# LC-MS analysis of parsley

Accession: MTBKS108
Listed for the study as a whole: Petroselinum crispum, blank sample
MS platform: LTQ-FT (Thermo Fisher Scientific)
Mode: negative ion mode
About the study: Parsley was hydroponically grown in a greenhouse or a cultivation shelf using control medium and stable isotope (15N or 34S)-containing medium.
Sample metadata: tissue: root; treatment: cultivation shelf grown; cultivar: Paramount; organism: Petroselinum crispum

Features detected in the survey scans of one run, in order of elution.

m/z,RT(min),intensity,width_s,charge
175.024,75.05,1.2e4,8,-
763.427,75.22,3.6e4,17,1
891.323,75.26,1.5e4,27,1
790.235,75.42,1.7e4,20,1
1455.489,75.42,1.3e4,17,1
435.250,75.46,3.8e4,20,1
856.283,75.46,2.4e4,17,1
955.319,75.46,1.7e4,15,1
357.218,75.50,1.9e4,23,1
594.249,75.55,1.4e4,20,-
181.071,75.71,1.6e4,101,-
625.208,75.75,2.2e4,17,1
740.370,75.75,2.0e4,15,1
806.418,75.79,5.4e4,17,1
713.352,75.79,1.8e4,20,1
891.324,75.87,1.9e4,17,1
175.024,75.99,4.8e4,12,1
567.209,76.07,2.1e4,31,1
996.425,76.07,1.9e4,19,1
920.292,76.11,2.2e4,16,1
930.377,76.11,1.6e4,21,1
868.355,76.11,1.6e4,9,-
373.166,76.11,1.3e4,16,1
175.025,76.15,5.7e4,21,1
1371.509,76.19,1.7e4,14,1
1147.458,76.23,4.2e4,17,1
759.266,76.31,5.7e4,17,1
955.319,76.48,2.9e4,18,1
763.426,76.56,1.8e4,18,1
813.255,76.65,1.3e4,18,1
562.315,76.82,2.5e4,26,1
405.239,76.91,6.5e4,23,1
728.358,76.91,1.5e4,18,1
664.254,77.17,1.3e4,18,1
696.332,77.26,1.3e4,21,1
677.375,77.30,1.7e4,18,1
533.297,77.39,4.5e4,18,1
937.307,77.47,1.7e4,16,1
417.239,78.00,1.4e4,25,1
661.184,78.04,2.5e4,20,1
688.203,78.08,2.8e4,20,1
433.187,78.08,1.7e4,10,-
1251.427,78.12,4.2e4,15,1
754.250,78.12,2.8e4,23,1
487.140,78.12,2.7e4,17,1
696.332,78.12,1.2e4,23,1
983.435,78.16,2.0e4,15,1
728.358,78.16,1.2e4,22,1
496.182,78.20,5.9e4,20,1
469.163,78.20,4.4e4,20,1
479.192,78.20,2.1e4,18,1
562.315,78.24,2.3e4,23,1
562.230,78.24,1.8e4,18,1
357.218,78.24,1.3e4,23,1
1102.495,78.29,2.6e4,17,1
420.214,78.29,1.8e4,27,1
834.504,78.37,4.1e4,17,1
910.473,78.37,3.1e4,17,1
181.071,78.37,1.5e4,94,-
935.292,78.41,7.0e4,18,1
953.303,78.45,1.5e4,30,1
279.233,78.49,2.0e4,20,1
658.357,78.54,2.0e4,22,1
1249.411,78.62,2.4e4,18,1
878.493,78.66,6.0e4,17,1
803.423,78.78,5.1e4,15,1
311.223,78.78,3.6e4,20,1
1055.593,78.86,1.3e4,15,1
838.395,78.91,1.8e4,17,1
653.375,78.99,2.0e4,20,1
1249.410,79.34,1.9e4,50,1
775.239,79.34,1.4e4,19,1
181.072,79.69,1.6e4,135,-
725.223,79.78,6.5e4,18,1
658.357,79.87,1.6e4,21,1
953.564,79.91,6.7e4,18,1
822.400,79.96,2.1e4,18,1
181.072,80.29,1.3e4,67,-
631.385,80.34,1.6e4,21,1
677.390,80.34,1.4e4,21,1
822.400,80.56,1.8e4,21,1
1249.410,80.78,2.2e4,34,1
181.071,80.95,1.5e4,79,-
741.254,81.26,1.2e4,16,1
852.411,81.52,1.8e4,18,1
181.072,81.61,1.4e4,26,1
559.312,81.69,1.9e4,21,1
390.174,82.05,3.7e4,24,1
421.262,82.26,1.3e4,20,1
181.071,82.30,1.5e4,83,-
417.240,82.80,4.2e4,24,1
882.514,82.84,2.9e4,17,1
581.321,82.84,2.0e4,35,-
623.192,82.84,1.3e4,20,1
504.310,82.88,6.1e4,32,1
647.368,82.88,4.9e4,35,1
554.302,82.88,1.6e4,37,1
380.977,82.92,5.9e4,42,1
746.410,82.92,1.3e4,29,1
444.973,82.96,4.9e4,42,1
593.273,82.96,1.4e4,35,1
822.400,83.04,5.0e4,19,1
884.530,83.04,3.0e4,19,1
501.155,83.46,3.3e4,16,1
518.325,83.64,1.4e4,24,1
526.315,83.94,2.7e4,26,1
973.554,84.20,1.4e4,23,1
623.192,84.28,4.1e4,17,1
905.564,84.28,3.2e4,20,1
971.611,84.41,1.7e4,20,1
181.071,84.49,1.3e4,84,1
389.245,84.62,2.0e4,20,1
647.368,84.66,3.0e4,36,-
1083.664,84.71,5.7e4,23,1
504.310,84.75,3.4e4,33,1
1249.412,84.96,1.4e4,21,1
478.294,85.05,1.7e4,28,1
404.219,85.21,3.3e4,23,1
377.200,85.21,3.2e4,26,1
470.266,85.21,2.3e4,23,1
729.459,85.21,1.3e4,18,1
551.299,85.56,2.3e4,23,1
644.365,85.60,1.7e4,21,1
429.297,86.56,2.3e4,20,1
181.071,86.69,1.5e4,39,-
1060.441,86.69,1.2e4,19,1
453.271,86.73,2.1e4,36,1
804.506,86.77,1.8e4,24,1
649.140,86.77,1.4e4,27,1
964.837,86.77,1.3e4,41,-
962.256,86.77,1.2e4,39,-
561.328,86.84,6.0e4,22,1
421.263,86.84,1.5e4,37,1
358.202,86.89,1.4e4,19,1
372.218,86.97,2.7e4,17,1
578.261,87.00,5.3e4,20,1
822.443,87.04,1.6e4,17,1
485.195,87.13,5.6e4,23,1
609.213,87.17,1.2e4,18,1
512.214,87.21,2.4e4,21,1
746.391,87.52,1.5e4,18,1
175.024,87.64,3.1e4,25,1
399.181,87.64,2.9e4,22,1
339.160,87.64,2.1e4,25,1
888.302,87.64,1.7e4,17,1
546.235,87.68,6.2e4,30,1
593.224,87.68,3.7e4,17,1
175.024,87.68,3.2e4,12,1
175.025,87.68,2.6e4,22,1
517.244,88.42,1.4e4,21,1
342.207,89.08,2.6e4,21,1
480.187,89.57,1.9e4,21,1
417.192,89.61,1.4e4,21,1
453.168,89.66,4.1e4,24,1
788.401,89.70,3.5e4,16,1
370.202,89.79,4.1e4,21,1
504.310,89.92,1.8e4,26,1
822.400,90.94,2.2e4,21,1
471.239,91.38,1.9e4,21,1
517.244,91.42,2.3e4,24,1
430.973,91.55,7.0e4,47,-
806.405,91.68,2.8e4,19,1
517.244,92.65,1.9e4,21,1
471.239,92.65,1.8e4,21,1
480.310,93.41,1.3e4,67,1
1035.664,93.46,1.4e4,51,-
566.346,94.08,6.1e4,64,1
521.312,94.89,1.6e4,19,1
565.353,95.42,1.4e4,19,1
804.506,95.91,1.3e4,16,1
326.225,96.66,3.8e4,23,1
271.228,96.79,1.3e4,29,-
806.405,96.92,1.9e4,26,1
1088.797,96.96,1.3e4,18,1
804.506,96.96,1.2e4,16,1
271.228,97.14,1.4e4,34,-
471.275,97.14,1.2e4,18,1
371.099,97.31,2.0e4,48,1
1088.797,99.10,1.8e4,86,1
471.275,99.14,5.9e4,23,1
453.271,99.19,7.1e4,28,1
407.265,99.19,2.6e4,33,1
340.241,99.40,2.1e4,23,1
447.275,100.11,6.7e4,16,1
583.364,100.15,2.2e4,18,1
454.274,100.31,1.3e4,23,-
271.228,100.52,2.4e4,7,1
271.228,100.61,4.2e4,10,1
679.500,100.61,1.7e4,17,1
397.255,100.73,1.8e4,198,-
454.274,100.73,1.7e4,34,-
653.427,100.77,1.7e4,17,1
549.344,100.93,2.0e4,12,1
444.246,100.97,1.4e4,22,1
565.354,101.01,6.1e4,15,1
555.325,101.01,2.5e4,15,1
523.247,101.18,2.0e4,17,1
471.275,101.22,1.3e4,17,1
454.274,101.26,1.9e4,43,1
405.087,101.34,2.1e4,25,1
